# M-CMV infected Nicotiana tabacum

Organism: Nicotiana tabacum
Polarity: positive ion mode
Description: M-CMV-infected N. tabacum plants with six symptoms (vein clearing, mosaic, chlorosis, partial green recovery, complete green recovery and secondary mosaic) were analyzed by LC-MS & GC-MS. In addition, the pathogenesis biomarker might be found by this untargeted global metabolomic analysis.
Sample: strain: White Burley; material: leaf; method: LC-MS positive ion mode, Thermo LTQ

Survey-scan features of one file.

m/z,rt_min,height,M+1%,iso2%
95.6,4.32,1.4e5,-,-
359.3,4.34,1.3e5,28,-
488.0,4.34,6.3e4,25,-
202.2,4.36,6.3e4,-,-
357.3,4.36,1.2e5,27,-
352.1,4.36,8.1e4,18,15
372.1,4.37,2.7e5,20,5
807.4,4.45,2.1e5,46,13
829.6,4.45,6.3e4,46,16
96.0,4.46,3.7e5,-,-
374.2,4.46,7.0e4,-,-
954.5,4.48,1.2e5,52,25
363.5,4.51,5.3e4,23,-
403.4,4.55,1.2e5,24,14
374.1,4.56,1.6e5,19,-
823.4,4.57,5.5e4,45,15
470.3,4.57,1.8e6,24,5
475.3,4.57,6.3e5,23,12
453.4,4.57,6.8e4,-,-
394.3,4.58,2.6e5,26,6
399.4,4.58,1.2e5,22,-
293.3,4.60,1.5e5,24,-
95.4,4.60,6.0e4,-,-
288.1,4.60,2.1e5,18,-
805.4,4.61,1.9e5,44,11
227.1,4.62,2.2e6,17,2
226.1,4.62,8.0e6,-,-
209.2,4.62,9.8e5,25,4
208.2,4.62,4.7e5,-,-
231.2,4.62,3.8e5,-,-
232.2,4.62,1.3e5,-,-
433.8,4.62,1.1e5,-,-
434.8,4.62,5.4e4,24,-
225.1,4.63,6.2e5,-,-
207.3,4.63,1.1e5,-,-
490.2,4.64,5.8e5,28,6
495.3,4.64,1.1e5,30,6
390.2,4.64,8.4e4,-,-
389.3,4.64,7.3e4,-,-
473.3,4.64,5.4e4,-,-
502.2,4.66,1.1e5,28,-
507.5,4.66,7.7e4,28,-
331.1,4.67,1.8e5,24,18
314.2,4.67,1.7e5,-,-
315.3,4.67,9.8e4,35,-
336.3,4.67,7.4e4,-,-
525.5,4.67,5.4e4,27,-
268.3,4.68,6.4e4,-,-
426.3,4.68,5.9e4,25,14
466.2,4.69,8.0e4,28,-
479.4,4.72,1.3e5,25,7
502.2,4.75,1.8e5,24,-
507.5,4.75,2.0e5,25,9
827.7,4.76,1.2e5,53,18
804.5,4.76,6.2e4,-,-
805.4,4.77,4.3e5,52,13
216.1,4.77,6.9e4,-,-
274.4,4.77,1.3e6,16,2
479.4,4.77,1.1e5,24,-
318.4,4.78,7.2e5,20,3
362.5,4.79,1.7e5,26,-
214.3,4.81,5.6e4,-,-
346.2,4.82,5.8e5,21,5
351.4,4.82,3.0e5,23,-
230.3,4.82,2.5e5,16,-
158.1,4.83,1.9e5,20,-
310.2,4.83,1.6e5,29,10
345.5,4.83,8.6e4,-,-
315.3,4.84,9.0e4,23,-
244.2,4.85,4.7e5,22,4
266.3,4.85,1.7e5,25,-
240.2,4.85,6.7e4,23,-
268.3,4.85,5.6e4,30,-
186.3,4.86,4.0e5,17,-
288.4,4.86,3.1e5,19,16
282.3,4.88,2.3e5,17,-
228.2,4.88,4.1e5,17,-
250.3,4.88,5.9e4,23,-
95.6,4.89,1.7e5,-,-
96.1,4.90,4.0e5,-,-
288.4,4.91,5.9e5,20,-
287.2,4.92,7.8e4,-,-
345.4,4.92,7.0e4,-,-
244.4,4.93,9.0e4,-,-
93.0,4.93,6.9e4,-,-
393.4,4.94,3.5e5,23,7
388.0,4.94,1.3e5,19,-
197.1,4.94,6.2e4,-,-
404.1,4.95,4.0e5,26,-
348.2,4.95,1.1e5,-,-
291.3,4.95,9.1e4,15,-
409.4,4.95,7.5e4,30,-
225.3,4.96,3.9e5,16,-
371.3,4.96,6.1e4,-,-
302.5,4.97,4.0e5,33,-
346.4,4.97,2.5e5,30,-
390.5,4.97,5.6e4,-,-
258.4,4.99,6.0e4,24,-
502.3,4.99,1.0e5,31,12
507.5,4.99,9.3e4,29,-
183.2,5.01,6.9e4,-,-
345.4,5.01,6.0e4,-,-
316.5,5.02,4.3e5,23,-
361.4,5.04,2.6e5,25,-
318.4,5.04,5.4e4,-,-
356.2,5.05,2.5e5,28,6
311.2,5.05,2.1e5,-,-
355.6,5.05,9.0e4,-,-
330.5,5.05,2.2e5,23,13
483.4,5.05,1.1e5,-,-
478.4,5.05,8.8e4,25,-
284.4,5.05,6.0e4,30,-
328.3,5.07,1.6e5,25,-
333.4,5.07,8.1e4,-,-
275.2,5.08,1.3e5,21,17
631.5,5.08,6.6e4,43,-
626.2,5.08,5.5e4,31,-
343.4,5.10,9.2e4,-,-
381.5,5.10,6.4e4,18,-
358.6,5.11,7.1e4,-,-
509.6,5.11,5.8e4,32,-
337.3,5.12,2.1e5,-,-
332.2,5.13,2.1e5,26,-
432.1,5.13,2.5e6,25,4
437.4,5.13,5.7e5,25,6
851.1,5.13,1.7e5,-,-
415.2,5.13,6.7e4,29,-
294.2,5.13,6.2e4,-,-
248.2,5.14,9.9e4,-,-
343.4,5.15,1.9e5,25,-
303.3,5.15,1.5e5,-,-
657.5,5.15,8.6e4,36,-
652.2,5.15,8.3e4,37,-
338.2,5.15,6.5e4,-,-
305.3,5.15,6.3e4,-,-
645.5,5.16,4.6e5,27,8
640.3,5.16,3.4e5,27,-
639.6,5.16,6.6e4,-,-
612.2,5.16,6.6e4,29,-
617.5,5.16,5.3e4,24,14
96.1,5.17,2.4e5,-,-
287.3,5.19,7.2e4,-,-
294.3,5.20,5.7e4,-,-
244.1,5.21,1.3e5,18,-
687.5,5.21,9.8e4,32,16
370.2,5.21,9.2e4,28,-
489.5,5.21,5.6e4,26,-
310.2,5.21,5.4e4,-,-
591.6,5.21,5.4e4,-,-
407.4,5.21,6.1e4,26,-
659.5,5.23,8.0e5,33,9
654.2,5.23,7.0e5,36,7
374.2,5.23,5.7e4,-,-
727.1,5.23,5.4e4,-,-
324.4,5.24,5.5e6,22,3
323.5,5.24,1.1e6,-,-
346.4,5.24,9.0e5,25,3
669.4,5.24,2.4e5,-,-
646.5,5.24,2.2e5,-,-
377.3,5.24,7.5e4,-,-
378.1,5.24,5.9e4,-,-
296.3,5.25,1.1e5,-,-
376.3,5.25,5.5e4,-,-
645.4,5.25,5.4e4,-,-
296.2,5.26,1.8e5,25,-
322.4,5.26,5.5e4,-,-
86.8,5.26,2.1e5,-,-
235.3,5.26,8.2e4,27,-
340.2,5.27,4.8e5,24,5
345.4,5.27,2.1e5,-,-
701.5,5.27,1.9e5,33,13
671.6,5.27,1.6e5,38,13
666.3,5.27,8.7e4,-,-
384.2,5.27,6.7e4,25,-
696.3,5.27,5.5e4,21,-
249.3,5.28,1.1e5,18,-
360.1,5.30,4.2e5,24,-
365.3,5.30,2.1e5,24,8
255.3,5.31,1.2e6,15,2
256.3,5.31,2.1e5,11,-
277.4,5.31,1.1e5,-,-
555.2,5.32,1.3e5,37,6
220.2,5.32,5.6e4,-,-
279.1,5.32,3.7e6,16,2
579.0,5.32,9.2e5,30,5
301.2,5.32,7.5e5,18,-
509.5,5.32,4.3e5,27,-
504.2,5.32,3.4e5,32,-
573.6,5.32,1.1e5,38,-
296.0,5.32,7.5e4,33,-
574.1,5.32,6.9e4,-,-
577.4,5.32,5.3e4,-,-
205.1,5.35,1.4e5,-,-
289.3,5.35,9.4e4,-,-
271.3,5.35,8.9e4,-,-
288.3,5.35,6.5e4,-,-
399.3,5.36,9.4e4,-,-
965.9,5.39,1.0e5,55,20
310.3,5.39,6.5e4,-,-
369.3,5.39,5.7e4,30,-
